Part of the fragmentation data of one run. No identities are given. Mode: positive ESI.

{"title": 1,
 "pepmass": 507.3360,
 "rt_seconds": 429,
 "mz": [505.3209, 477.3330, 487.3079, 504.3612, 504.8034, 184.0771, 504.3105, 375.1987, 175.1462, 104.1149, 459.3148, 488.3201, 458.8464, 131.0771, 478.3364],
 "intensity": [100, 15, 12, 10, 9, 8, 7, 7, 7, 6, 6, 6, 6, 6, 5]}

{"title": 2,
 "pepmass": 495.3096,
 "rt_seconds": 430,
 "mz": [495.3097, 467.3123, 184.0760, 493.3046, 116.0749, 389.2559, 121.1073, 175.1418],
 "intensity": [100, 3, 2, 2, 2, 2, 2, 1]}

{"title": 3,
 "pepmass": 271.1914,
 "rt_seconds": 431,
 "mz": [230.1655, 221.1605, 239.1704, 248.1767, 107.0901, 109.1060, 95.0907, 255.2139, 263.1307, 212.1577, 147.1205, 135.1203, 161.0570, 161.1391, 123.1231, 163.1530, 193.0800, 203.1828, 222.1575, 121.1055, 145.1048, 81.0726, 129.0276, 125.0356, 147.0370, 149.1361, 157.0929, 151.0820, 169.1101, 175.0711, 133.1080, 93.0765, 201.1449],
 "intensity": [100, 39, 32, 19, 14, 11, 10, 8, 8, 8, 8, 7, 7, 7, 7, 5, 5, 5, 5, 5, 5, 5, 4, 4, 4, 4, 4, 4, 4, 4, 4, 4, 3]}

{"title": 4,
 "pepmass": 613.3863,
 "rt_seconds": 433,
 "mz": [613.3874, 577.3772, 577.8806, 131.0755, 578.3764, 103.0798, 611.3665, 117.0965, 230.1230, 259.1397, 327.1805, 577.3089, 175.1362, 237.1526, 403.2360, 189.1162, 132.0767],
 "intensity": [100, 31, 16, 14, 5, 3, 3, 2, 2, 2, 2, 2, 2, 2, 2, 2, 2]}

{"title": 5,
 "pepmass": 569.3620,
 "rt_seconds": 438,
 "mz": [569.3621, 533.3554, 165.0947, 533.8486, 131.0759, 117.0970, 142.9440, 175.1370, 540.3647, 535.3081, 429.2855, 540.8593, 233.1719, 361.1803, 132.0777, 443.2700, 567.2200, 99.0837, 534.3630, 166.0982, 478.2771],
 "intensity": [100, 6, 5, 3, 3, 3, 2, 2, 1, 1, 1, 1, 1, 1, 1, 1, 1, 1, 1, 1, 1]}

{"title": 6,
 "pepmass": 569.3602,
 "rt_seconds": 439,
 "mz": [569.3602, 165.0961, 533.3447, 540.3550, 117.0956, 175.1366, 103.0465, 142.9427, 540.8635, 361.1851, 477.2728, 541.3616, 233.1782, 331.2092, 419.2297, 303.1455, 534.3597, 131.0751, 99.0861, 255.1578, 126.0303, 533.8530, 157.1257, 313.1976],
 "intensity": [100, 4, 3, 3, 2, 2, 1, 1, 1, 1, 1, 1, 1, 1, 1, 1, 1, 1, 1, 1, 1, 1, 1, 1]}

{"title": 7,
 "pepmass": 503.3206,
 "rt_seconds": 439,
 "mz": [503.3206, 467.3101, 467.8120, 501.3490, 468.3102, 223.1325, 467.2404, 131.0782, 192.0505, 259.1445, 230.1198, 461.2793],
 "intensity": [100, 39, 20, 9, 6, 4, 4, 3, 3, 3, 3, 3]}

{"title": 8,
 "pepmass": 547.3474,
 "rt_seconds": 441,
 "mz": [547.3481, 487.2812, 505.3209, 518.3452, 104.1126, 511.8380, 511.3379, 184.0748, 523.3226, 433.2440, 175.1371, 519.3433, 518.8506, 236.0764, 375.2066, 117.0973, 512.3463, 541.3403, 545.3553, 317.1582, 506.3241, 131.0732, 233.1778, 491.2804, 313.2010, 291.2251, 103.0401, 146.9874],
 "intensity": [100, 3, 3, 2, 2, 2, 2, 2, 2, 2, 2, 1, 1, 1, 1, 1, 1, 1, 1, 1, 1, 1, 1, 1, 1, 1, 1, 1]}

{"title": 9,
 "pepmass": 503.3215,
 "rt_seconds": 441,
 "mz": [503.3225, 467.3120, 467.8096, 468.3149, 501.3477, 469.3131, 131.0765, 164.0408, 84.9671],
 "intensity": [100, 40, 16, 11, 10, 5, 5, 5, 3]}

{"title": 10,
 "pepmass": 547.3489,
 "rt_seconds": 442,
 "mz": [547.3487, 184.0774, 518.3426, 545.3679, 117.0959, 487.2781, 505.3278, 104.1118, 523.3346, 375.2012, 103.0433, 433.2413, 519.3515, 512.3470, 518.8474, 511.3396, 87.0480],
 "intensity": [100, 6, 4, 3, 3, 3, 3, 3, 3, 2, 2, 2, 2, 1, 1, 1, 1]}

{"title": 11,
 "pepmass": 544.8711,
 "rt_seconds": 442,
 "mz": [511.3333, 117.0964, 518.3496, 505.3226, 487.2785, 175.1373, 523.3297, 313.2042, 375.1977, 341.3058, 498.4991, 511.8398, 317.1600, 491.2816, 542.3018, 543.3135],
 "intensity": [100, 77, 75, 57, 56, 43, 42, 37, 35, 34, 32, 32, 32, 29, 28, 26]}

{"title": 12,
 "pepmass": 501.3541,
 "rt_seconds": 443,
 "mz": [501.3556, 467.3083, 467.8163, 499.3386, 468.3172, 131.0774],
 "intensity": [100, 12, 7, 5, 4, 2]}

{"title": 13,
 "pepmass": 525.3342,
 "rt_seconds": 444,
 "mz": [525.3345, 184.0773, 104.1122, 341.3103, 185.0804, 86.1026, 496.8365, 117.0975, 496.3384, 389.2153, 506.3621, 258.1206, 489.3206, 505.3037, 455.3264, 142.9407],
 "intensity": [100, 76, 21, 9, 5, 4, 4, 4, 3, 3, 3, 2, 2, 2, 2, 2]}

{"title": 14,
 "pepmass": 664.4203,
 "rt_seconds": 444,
 "mz": [664.4214, 131.0758, 628.4109, 628.9088, 629.4130, 117.0967, 629.9158, 132.0785, 661.4393, 103.0784, 230.1192],
 "intensity": [100, 24, 22, 17, 8, 4, 4, 3, 3, 3, 3]}

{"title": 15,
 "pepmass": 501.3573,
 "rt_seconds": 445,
 "mz": [501.3579, 467.3088, 467.8091, 499.3678, 499.3269],
 "intensity": [100, 9, 4, 4, 2]}

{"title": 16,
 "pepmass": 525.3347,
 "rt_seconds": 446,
 "mz": [525.3348, 184.0772, 104.1136, 86.1024, 341.3109, 131.0730, 496.8397, 496.3293, 389.2210, 447.2490, 506.3031, 389.2564, 258.1171, 117.0588],
 "intensity": [100, 70, 18, 5, 4, 3, 3, 3, 3, 3, 2, 2, 2, 2]}

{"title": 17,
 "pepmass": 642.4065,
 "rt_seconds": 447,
 "mz": [642.4081, 469.3678, 165.0949, 606.4005, 131.0740, 470.3742, 117.0961, 606.9009, 259.1445, 199.0259, 607.8997, 607.3950, 166.1013, 542.2615, 627.3986, 133.0914, 175.1383, 429.3741, 468.3532, 640.8571],
 "intensity": [100, 53, 35, 12, 10, 10, 5, 4, 4, 3, 3, 3, 3, 3, 2, 2, 2, 2, 2, 2]}

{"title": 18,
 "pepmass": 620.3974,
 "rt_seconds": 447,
 "mz": [620.3961, 584.3850, 584.8818, 131.0750, 585.3900, 353.2076, 201.1000, 617.4039, 103.0824, 195.0070, 175.1360, 540.0117, 371.2149, 585.8913, 165.0981, 584.8161],
 "intensity": [100, 17, 14, 11, 6, 2, 2, 2, 2, 2, 2, 2, 2, 2, 2, 2]}

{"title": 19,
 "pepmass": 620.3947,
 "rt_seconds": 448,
 "mz": [620.3948, 584.3821, 584.8838, 131.0745, 117.0973, 165.0962, 175.1395, 585.3837, 540.0147, 230.1242, 353.2023, 558.0193, 157.1233, 405.2174, 103.0817, 618.3934],
 "intensity": [100, 17, 10, 8, 4, 3, 3, 3, 2, 2, 2, 2, 2, 2, 2, 1]}

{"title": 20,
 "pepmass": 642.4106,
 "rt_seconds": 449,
 "mz": [642.4078, 469.3654, 165.0956, 606.3980, 470.3724, 131.0760, 606.9004, 607.3983, 175.1373, 117.0945, 613.8990, 613.4114, 103.0420, 166.1018, 199.0283, 639.3981],
 "intensity": [100, 28, 15, 8, 5, 5, 5, 3, 3, 3, 2, 2, 2, 2, 2, 2]}

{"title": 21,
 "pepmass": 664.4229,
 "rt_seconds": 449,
 "mz": [664.4214, 628.4086, 131.0765, 117.0976, 175.1360, 233.1785, 628.9038, 635.4257, 661.4579, 493.2559, 186.1298, 99.0861, 662.4517],
 "intensity": [100, 6, 5, 5, 3, 2, 2, 2, 2, 2, 2, 2, 2]}

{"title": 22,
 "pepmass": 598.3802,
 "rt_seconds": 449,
 "mz": [598.3812, 562.3776, 562.8758, 117.0962, 131.0747, 563.3773, 175.1372, 99.0860, 569.3785, 313.2128, 337.2542, 462.2639, 403.3599, 103.0811, 570.3850, 233.1793, 595.3664],
 "intensity": [100, 9, 8, 5, 4, 4, 3, 2, 2, 2, 1, 1, 1, 1, 1, 1, 1]}

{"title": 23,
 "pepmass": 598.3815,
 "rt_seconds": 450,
 "mz": [598.3815, 562.3702, 562.8768, 117.0954, 131.0760, 233.1758, 569.3782, 87.0493, 419.2325, 175.1392, 103.0457, 132.0800, 570.3852, 89.0649, 403.3602],
 "intensity": [100, 6, 4, 4, 3, 3, 2, 1, 1, 1, 1, 1, 1, 1, 1]}

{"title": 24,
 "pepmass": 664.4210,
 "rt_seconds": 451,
 "mz": [664.4209, 117.0952, 131.0763, 175.1387, 662.4049, 493.2591, 628.3846, 661.4340, 635.4127, 313.1982, 377.1950, 635.9336, 609.3435],
 "intensity": [100, 5, 4, 3, 3, 3, 3, 2, 2, 2, 2, 2, 2]}

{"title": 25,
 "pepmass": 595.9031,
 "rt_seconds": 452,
 "mz": [117.0954, 569.8848, 175.1388, 562.3737, 569.3769, 419.2379, 593.3524, 361.1838, 131.0754, 303.1446, 477.2658, 562.8730, 151.0791, 103.0467, 389.2542, 255.1648, 115.0766, 592.3904, 525.3539, 331.2170, 157.1101, 103.0820, 457.3232, 193.0698, 447.2968],
 "intensity": [100, 59, 59, 50, 49, 46, 46, 43, 42, 36, 36, 31, 29, 25, 24, 23, 21, 21, 21, 20, 20, 20, 19, 17, 17]}

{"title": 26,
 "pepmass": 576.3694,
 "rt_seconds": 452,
 "mz": [576.3701, 175.1379, 117.0954, 540.3574, 547.3633, 540.8519, 547.8595, 87.0493, 131.0748, 573.3788, 375.2037, 103.0445, 157.1259, 276.0710, 433.2307, 389.2571, 549.3188],
 "intensity": [100, 3, 3, 3, 3, 2, 1, 1, 1, 1, 1, 1, 1, 1, 1, 1, 1]}

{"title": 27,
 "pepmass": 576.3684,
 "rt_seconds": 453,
 "mz": [576.3686, 547.3640, 117.0963, 375.2001, 433.2404, 276.0676, 540.8630, 547.8671, 313.2000, 317.1644, 540.3655, 331.2119, 175.1355, 371.2442, 255.1635, 549.3274, 131.0726, 548.3682, 434.2433, 531.3115, 549.2968, 491.2943],
 "intensity": [100, 4, 3, 3, 2, 2, 2, 2, 2, 1, 1, 1, 1, 1, 1, 1, 1, 1, 1, 1, 1, 1]}

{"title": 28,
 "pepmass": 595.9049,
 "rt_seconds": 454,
 "mz": [117.0964, 569.3835, 175.1384, 477.2717, 419.2264, 569.8847, 593.3508, 131.0741, 103.0436, 157.1265, 389.2531, 361.1837, 562.3740, 535.3056, 205.1120, 81.0377, 462.2644, 457.3222, 313.1954, 233.1753, 562.8797, 563.3775, 592.3845, 592.8941],
 "intensity": [100, 75, 57, 44, 43, 41, 30, 27, 27, 26, 26, 25, 25, 24, 23, 21, 19, 18, 17, 17, 16, 16, 16, 15]}

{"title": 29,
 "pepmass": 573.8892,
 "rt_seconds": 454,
 "mz": [547.3624, 117.0961, 433.2399, 276.0680, 375.2014, 547.8667, 103.0453, 491.2845, 214.0869, 540.3608, 175.1351, 87.0499, 549.3265, 157.1246, 161.0842, 572.3203, 377.2316],
 "intensity": [100, 90, 69, 66, 58, 56, 54, 49, 49, 46, 46, 42, 39, 34, 29, 28, 28]}

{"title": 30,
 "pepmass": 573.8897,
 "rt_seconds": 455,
 "mz": [547.3683, 117.0969, 491.2852, 433.2415, 276.0651, 175.1379, 547.8696, 375.2020, 161.0853, 103.0451, 131.0740, 549.3182, 317.1652, 99.0858, 313.2040, 540.8496, 571.3857, 540.3553],
 "intensity": [100, 95, 71, 67, 65, 51, 45, 41, 40, 31, 30, 29, 29, 27, 26, 25, 22, 21]}

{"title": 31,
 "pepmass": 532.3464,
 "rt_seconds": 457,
 "mz": [532.3451, 496.3333, 496.8297, 131.0754, 117.0965, 529.3358, 497.3273],
 "intensity": [100, 45, 22, 19, 15, 12, 10]}

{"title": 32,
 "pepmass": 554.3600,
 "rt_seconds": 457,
 "mz": [554.3580, 525.3547, 117.0955, 313.2788, 518.8525, 99.0831, 525.8535, 447.2659, 117.0604, 389.2133],
 "intensity": [100, 8, 3, 2, 2, 2, 2, 2, 2, 2]}

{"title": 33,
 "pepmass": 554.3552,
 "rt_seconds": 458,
 "mz": [554.3550, 525.3586, 505.2955, 331.1764, 525.8675, 89.0656, 99.0883, 117.0579],
 "intensity": [100, 6, 2, 2, 2, 2, 2, 2]}

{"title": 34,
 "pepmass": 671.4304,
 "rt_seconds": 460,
 "mz": [671.4300, 117.0972, 635.4136, 175.1376, 131.0747, 668.3928, 635.9246, 233.1740, 636.4242, 642.4184, 157.1217, 501.2918],
 "intensity": [100, 7, 7, 3, 3, 3, 2, 2, 2, 2, 2, 2]}

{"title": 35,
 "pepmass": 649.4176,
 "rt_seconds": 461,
 "mz": [649.4171, 613.4061, 131.0753, 613.9116, 117.0956, 614.4069, 175.1363, 647.4265, 620.4144],
 "intensity": [100, 14, 13, 7, 7, 6, 4, 3, 3]}

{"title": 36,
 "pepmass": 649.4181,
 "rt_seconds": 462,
 "mz": [649.4172, 117.0957, 613.4058, 233.1768, 620.9213, 620.4155, 647.4175, 613.9142, 131.0745, 389.2520, 463.2548, 579.3384, 175.1382, 157.1262, 163.1008, 347.1602],
 "intensity": [100, 5, 3, 3, 2, 2, 2, 2, 2, 2, 2, 1, 1, 1, 1, 1]}

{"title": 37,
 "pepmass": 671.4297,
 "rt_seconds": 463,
 "mz": [671.4292, 117.0967, 623.3638, 449.2369, 331.2116, 233.1814, 642.4176, 175.1373, 389.2543, 669.4059, 565.3126, 642.9266, 115.0797, 157.1264, 635.9224, 157.1114, 313.2034, 87.0518, 131.0773, 635.4116, 391.1930, 81.0365, 215.1486, 158.0803, 505.3356],
 "intensity": [100, 3, 2, 2, 2, 2, 2, 2, 1, 1, 1, 1, 1, 1, 1, 1, 1, 1, 1, 1, 1, 1, 1, 1, 1]}

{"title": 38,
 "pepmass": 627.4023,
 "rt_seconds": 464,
 "mz": [627.4032, 117.0956, 175.1372, 131.0756, 598.4037, 233.1778, 361.1843, 313.2023, 389.2511, 535.3082, 99.0849, 593.3641, 103.0440, 477.2632, 598.9018, 419.2211, 447.2925, 157.1273, 371.2466],
 "intensity": [100, 5, 3, 2, 2, 2, 2, 1, 1, 1, 1, 1, 1, 1, 1, 1, 1, 1, 1]}

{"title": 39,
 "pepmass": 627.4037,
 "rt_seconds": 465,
 "mz": [627.4033, 117.0967, 598.4013, 103.0443, 591.3933, 419.2302, 535.3091, 175.1374, 593.3469, 233.1768, 477.2680, 361.1870, 255.1582, 389.2500, 87.0520, 186.1290, 317.1835, 115.0792, 371.2410, 591.8976, 447.2918, 598.8912, 205.1129, 303.1440, 157.1265, 131.0761, 331.2182, 603.4161],
 "intensity": [100, 4, 3, 2, 2, 2, 2, 1, 1, 1, 1, 1, 1, 1, 1, 1, 1, 1, 1, 1, 1, 1, 1, 1, 1, 1, 1, 1]}

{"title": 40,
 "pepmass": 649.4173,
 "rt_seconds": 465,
 "mz": [649.4166, 117.0970, 175.1373, 471.3852, 233.1781, 521.2911, 157.1110, 463.2608, 647.4272, 103.0458, 620.4123, 637.3848, 620.9229, 99.0875, 331.2157, 621.4263, 389.2527, 313.2034, 638.3777, 613.4102, 347.1669, 165.1012, 472.3800, 646.4795, 131.0775, 87.0513, 579.3289, 194.1101, 115.0791, 580.3418, 613.9030, 255.1638, 345.1737],
 "intensity": [100, 3, 3, 3, 3, 1, 1, 1, 1, 1, 1, 1, 1, 1, 1, 1, 1, 1, 1, 1, 1, 1, 1, 1, 1, 1, 1, 1, 1, 1, 1, 1, 1]}

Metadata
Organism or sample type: Mus musculus
Instrument: impact
Infection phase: pre
Health: healthy
Time: day 0 post-infection
Extract: 50% methanol
Method: LC-MS C18 positive ESI, maXis Impact
Latitude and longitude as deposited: 32.84 N, 117.26 W
Material: feces
Treatment: uninfected control
